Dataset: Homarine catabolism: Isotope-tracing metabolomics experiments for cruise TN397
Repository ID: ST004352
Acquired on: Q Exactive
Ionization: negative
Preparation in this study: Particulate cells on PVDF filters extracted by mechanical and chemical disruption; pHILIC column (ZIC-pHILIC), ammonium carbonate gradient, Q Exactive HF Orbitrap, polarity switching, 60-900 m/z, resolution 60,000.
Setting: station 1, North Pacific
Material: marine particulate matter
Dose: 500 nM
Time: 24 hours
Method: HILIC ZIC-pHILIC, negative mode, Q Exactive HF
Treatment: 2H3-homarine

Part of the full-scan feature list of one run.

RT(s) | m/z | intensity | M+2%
1494 | 93.020 | 5.4e4 | -
1494 | 98.043 | 4.9e4 | -
1494 | 173.083 | 4.4e4 | -
1494 | 206.057 | 4.0e4 | -
1495 | 120.019 | 2.3e5 | -
1495 | 123.008 | 5.6e4 | -
1495 | 114.030 | 5.2e4 | -
1496 | 100.984 | 1.4e5 | -
1496 | 205.073 | 1.4e5 | -
1496 | 162.030 | 1.1e5 | -
1496 | 190.073 | 7.5e4 | -
1496 | 112.027 | 6.2e4 | -
1496 | 125.071 | 5.2e4 | -
1497 | 114.019 | 4.0e5 | -
1497 | 72.008 | 3.6e5 | -
1497 | 94.029 | 3.1e5 | -
1497 | 97.003 | 1.7e5 | -
1497 | 84.027 | 1.7e5 | -
1497 | 90.018 | 7.0e4 | -
1497 | 84.021 | 5.0e4 | -
1497 | 153.041 | 4.7e4 | -
